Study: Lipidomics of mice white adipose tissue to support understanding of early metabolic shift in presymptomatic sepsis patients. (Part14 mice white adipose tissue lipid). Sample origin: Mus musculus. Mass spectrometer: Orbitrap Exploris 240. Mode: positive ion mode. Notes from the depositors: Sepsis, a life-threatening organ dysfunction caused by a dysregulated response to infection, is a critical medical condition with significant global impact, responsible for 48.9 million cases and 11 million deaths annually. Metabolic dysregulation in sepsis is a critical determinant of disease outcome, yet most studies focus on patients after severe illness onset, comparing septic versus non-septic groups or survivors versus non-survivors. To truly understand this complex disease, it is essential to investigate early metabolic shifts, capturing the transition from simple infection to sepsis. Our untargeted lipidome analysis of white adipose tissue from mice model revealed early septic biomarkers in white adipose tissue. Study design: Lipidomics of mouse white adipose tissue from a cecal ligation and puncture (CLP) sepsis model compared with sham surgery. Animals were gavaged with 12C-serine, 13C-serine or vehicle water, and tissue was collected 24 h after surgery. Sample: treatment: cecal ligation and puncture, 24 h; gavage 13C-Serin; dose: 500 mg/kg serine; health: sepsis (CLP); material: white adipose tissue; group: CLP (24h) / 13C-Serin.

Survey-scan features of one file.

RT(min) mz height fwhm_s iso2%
9.28 490.426 1.8e6 9 -
9.28 792.591 1.6e6 11 -
9.28 838.623 1.1e6 16 -
9.29 473.399 8.2e5 9 -
9.30 638.537 1.9e6 11 -
9.30 518.457 7.2e5 7 -
9.30 656.525 6.8e5 9 -
9.31 837.617 3.6e6 22 -
9.31 770.604 2.0e6 17 -
9.32 616.463 8.8e5 13 -
9.35 628.494 4.4e6 11 11
9.35 633.450 1.6e6 9 -
9.35 649.423 1.4e6 9 14
9.37 840.575 2.9e6 13 19
9.38 1194.818 1.6e6 9 -
9.38 652.515 1.2e6 9 -
9.38 692.584 1.0e6 6 -
9.38 593.455 9.1e5 5 20
9.38 659.465 6.5e5 7 -
9.39 654.509 1.9e6 8 -
9.39 609.428 1.0e6 7 -
9.40 669.506 1.0e6 6 -
9.41 664.552 4.1e6 7 -
9.41 720.614 1.3e6 6 -
9.41 361.274 1.2e6 8 -
9.41 571.471 7.7e5 7 -
9.42 588.499 4.8e6 7 15
9.42 580.494 3.0e6 7 -
9.43 768.589 2.6e6 17 -
9.45 772.583 6.2e6 10 8
9.45 360.363 7.1e5 66 -
9.45 1494.148 6.5e5 3 -
9.48 1460.103 5.7e6 10 51
9.48 706.573 5.4e6 8 -
9.48 1185.856 1.8e6 5 -
9.48 1224.330 1.6e6 5 -
9.48 814.052 1.4e6 4 -
9.49 726.542 4.5e6 9 -
9.49 833.672 1.7e6 14 -
9.50 1167.336 1.4e6 5 -
9.51 399.770 3.2e6 12 -
9.51 1162.860 2.6e6 13 -
9.51 1160.854 2.5e6 11 -
9.52 760.442 5.3e6 12 -
9.52 1159.349 3.9e6 13 -
9.52 203.081 3.5e6 9 -
9.52 798.598 1.8e6 22 -
9.52 227.448 1.3e6 12 -
9.54 1160.350 5.1e6 13 -
9.54 1162.354 2.7e6 12 -
9.55 1152.870 4.2e6 13 -
9.55 761.419 2.1e6 10 -
9.55 1287.613 2.0e6 9 -
9.56 817.070 1.6e6 14 -
9.57 1159.848 6.1e6 12 -
9.57 203.086 5.2e6 10 -
9.57 742.539 3.3e6 10 -
9.57 765.598 2.8e6 13 -
9.57 781.063 1.9e6 11 -
9.57 227.452 1.3e6 10 -
9.59 762.681 4.0e6 8 -
9.59 919.558 1.5e6 17 -
9.60 1152.367 6.1e6 14 -
9.60 760.416 3.4e6 12 -
9.60 1161.352 2.1e6 8 -
9.60 845.537 1.8e6 7 -
9.60 1168.837 1.8e6 5 -
9.61 427.284 1.5e6 8 -
9.61 614.179 1.2e6 5 -
9.61 580.495 1.0e6 8 -
9.62 449.435 5.7e6 9 -
9.62 780.062 5.6e6 12 -
9.62 822.279 3.7e6 9 -
9.63 1186.355 2.1e6 5 -
9.63 783.066 1.8e6 8 -
9.63 1167.334 1.8e6 5 -
9.63 1224.329 1.5e6 6 -
9.64 800.548 2.4e6 18 -
9.64 844.535 2.3e6 18 -
9.64 1164.870 1.1e6 6 -
9.64 1201.326 1.0e6 5 -
9.64 732.549 8.0e5 8 -
9.65 752.560 3.5e6 10 -
9.65 920.563 8.1e5 5 -
9.66 738.543 3.1e6 8 -
9.66 758.571 2.2e6 16 -
9.66 1185.858 1.6e6 7 -
9.66 813.551 9.6e5 3 -
9.67 484.473 1.3e6 5 -
9.67 793.070 7.6e5 11 -
9.68 785.584 1.4e6 11 -
9.68 785.086 7.4e5 12 -
9.69 850.556 1.2e6 8 -
9.69 633.447 1.1e6 8 -
9.69 649.420 1.1e6 6 -
9.69 489.428 7.7e5 5 -
9.69 631.512 6.6e5 9 -
9.69 1338.090 6.5e5 3 -
9.71 610.503 1.3e6 11 -
9.71 1320.081 8.4e5 7 -
